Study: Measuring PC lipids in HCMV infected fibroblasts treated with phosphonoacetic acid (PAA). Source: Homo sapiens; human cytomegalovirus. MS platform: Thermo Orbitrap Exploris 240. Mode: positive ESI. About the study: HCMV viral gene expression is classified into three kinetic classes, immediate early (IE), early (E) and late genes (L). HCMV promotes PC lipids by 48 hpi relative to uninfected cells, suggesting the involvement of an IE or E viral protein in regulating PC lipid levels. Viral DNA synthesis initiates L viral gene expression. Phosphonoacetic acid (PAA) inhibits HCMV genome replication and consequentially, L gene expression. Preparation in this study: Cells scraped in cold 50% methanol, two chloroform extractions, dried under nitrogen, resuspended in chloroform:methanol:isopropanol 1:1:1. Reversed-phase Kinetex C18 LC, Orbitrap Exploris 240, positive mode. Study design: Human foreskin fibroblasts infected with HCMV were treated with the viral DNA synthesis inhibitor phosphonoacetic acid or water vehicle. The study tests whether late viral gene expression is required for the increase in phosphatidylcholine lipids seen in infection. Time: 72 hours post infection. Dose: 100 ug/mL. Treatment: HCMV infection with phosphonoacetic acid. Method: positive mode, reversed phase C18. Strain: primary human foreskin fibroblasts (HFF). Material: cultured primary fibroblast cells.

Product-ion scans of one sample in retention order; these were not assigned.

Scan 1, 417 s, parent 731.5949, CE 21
m/z, relative abundance
184.0732, 999
185.0769, 105

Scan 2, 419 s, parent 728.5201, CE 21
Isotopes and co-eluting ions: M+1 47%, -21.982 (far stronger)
m/z, relative abundance
86.0964, 74
146.9817, 243
184.0732, 110
523.4717, 119
544.5042, 19
545.4508, 214
545.5061, 75
546.4548, 12
587.4998, 10
668.4984, 18
669.4417, 219
669.5018, 85
670.4500, 13
728.5151, 999

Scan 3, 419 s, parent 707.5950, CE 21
m/z, relative abundance
184.0732, 999
185.0769, 161

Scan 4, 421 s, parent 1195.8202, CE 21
m/z, relative abundance
146.9817, 36
184.0729, 42
219.1741, 37
563.2266, 160
564.2299, 131
619.2899, 107
620.2920, 88
675.3528, 102
676.3558, 104
725.5563, 44
729.2886, 83
730.2932, 97
731.4147, 98
732.4175, 148
754.5336, 79
785.3530, 41
786.3549, 70
787.4759, 48
788.4799, 51
844.5440, 53
900.6067, 57
1195.8201, 999

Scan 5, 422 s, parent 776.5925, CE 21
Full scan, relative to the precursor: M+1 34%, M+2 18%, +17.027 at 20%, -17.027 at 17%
m/z, relative abundance
184.0733, 522
522.2592, 43
591.5342, 999

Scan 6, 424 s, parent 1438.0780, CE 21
m/z, relative abundance
184.0732, 999
706.5376, 143
732.5536, 199
1438.0868, 916

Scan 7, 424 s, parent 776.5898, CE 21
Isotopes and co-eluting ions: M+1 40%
m/z, relative abundance
184.0733, 236
591.5334, 121
592.5375, 999
595.4703, 71

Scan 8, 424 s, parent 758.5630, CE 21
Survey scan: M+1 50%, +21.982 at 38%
m/z, relative abundance
184.0732, 999
185.0770, 131

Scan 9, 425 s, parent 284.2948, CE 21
m/z, relative abundance
88.0758, 5
284.2946, 999

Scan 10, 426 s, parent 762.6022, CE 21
m/z, relative abundance
164.0083, 97
184.0733, 502
185.0768, 51
577.5186, 999
578.5222, 56
621.4847, 260
719.4615, 119
762.5981, 372

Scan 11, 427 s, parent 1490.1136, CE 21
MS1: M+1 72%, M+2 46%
m/z, relative abundance
184.0731, 866
732.5532, 172
758.5689, 166
1198.7957, 39
1490.1134, 999

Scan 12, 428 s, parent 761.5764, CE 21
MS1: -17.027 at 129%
m/z, relative abundance
184.0732, 856
185.0769, 277
186.0777, 181
577.5187, 117
621.4846, 48
761.5785, 999
